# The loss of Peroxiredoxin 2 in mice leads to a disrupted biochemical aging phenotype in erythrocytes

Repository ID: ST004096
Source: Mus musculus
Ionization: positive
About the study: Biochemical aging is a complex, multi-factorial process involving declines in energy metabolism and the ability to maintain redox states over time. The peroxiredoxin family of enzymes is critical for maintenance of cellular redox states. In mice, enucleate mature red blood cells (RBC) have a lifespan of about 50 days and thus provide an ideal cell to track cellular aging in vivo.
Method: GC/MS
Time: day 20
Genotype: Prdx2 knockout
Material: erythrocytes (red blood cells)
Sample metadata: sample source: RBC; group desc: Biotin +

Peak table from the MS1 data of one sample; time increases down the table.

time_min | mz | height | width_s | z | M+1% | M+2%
16.56 | 205.2 | 2.3e5 | 8 | - | - | -
16.56 | 356.3 | 9.9e4 | 3 | - | - | -
16.56 | 328.2 | 8.3e4 | 1 | - | - | -
16.56 | 253.1 | 7.9e4 | 3 | - | - | -
16.56 | 134.2 | 7.1e4 | 3 | - | - | -
16.56 | 400.9 | 6.6e4 | 2 | - | - | -
16.57 | 429.1 | 2.2e5 | 4 | - | - | -
16.57 | 95.1 | 8.1e4 | 4 | - | - | -
16.57 | 399.2 | 6.9e4 | 2 | - | - | -
16.57 | 87.0 | 1.2e5 | 1 | - | - | -
16.57 | 163.1 | 9.0e4 | 4 | - | - | -
16.57 | 179.1 | 8.1e4 | 3 | - | - | -
16.57 | 432.2 | 6.9e4 | 1 | - | - | -
16.57 | 280.5 | 1.3e5 | 3 | - | - | -
16.57 | 268.1 | 9.9e4 | 2 | - | - | -
16.58 | 401.2 | 8.6e4 | 2 | - | - | -
16.59 | 340.0 | 1.2e5 | 4 | - | - | -
16.59 | 146.5 | 1.8e5 | 1 | - | - | -
16.59 | 415.1 | 1.0e5 | 6 | - | - | -
16.59 | 189.2 | 9.2e4 | 2 | - | - | -
16.59 | 210.1 | 7.9e4 | 3 | - | - | -
16.60 | 431.1 | 8.4e4 | 1 | - | - | -
16.60 | 266.2 | 7.0e4 | 5 | - | - | -
16.60 | 284.1 | 6.5e4 | 2 | - | - | -
16.61 | 340.4 | 1.9e5 | 3 | - | - | -
16.61 | 264.6 | 1.1e5 | 2 | - | - | -
16.61 | 132.5 | 8.9e4 | 1 | - | - | -
16.61 | 197.1 | 6.7e4 | 3 | - | - | -
16.61 | 382.9 | 6.7e4 | 1 | - | - | -
16.61 | 59.1 | 1.2e5 | 7 | - | - | -
16.62 | 132.2 | 9.2e4 | 2 | - | - | -
16.62 | 149.1 | 1.1e5 | 11 | - | - | -
16.62 | 55.0 | 6.6e4 | 3 | - | - | -
16.63 | 328.2 | 7.7e4 | 2 | - | - | -
16.63 | 96.8 | 7.5e4 | 5 | - | - | -
16.64 | 280.0 | 1.1e5 | 2 | - | - | -
16.64 | 195.3 | 7.8e4 | 1 | - | - | -
16.65 | 210.3 | 7.8e4 | 3 | - | - | -
16.65 | 103.0 | 7.0e4 | 3 | - | - | -
16.65 | 164.9 | 6.9e4 | 1 | - | - | -
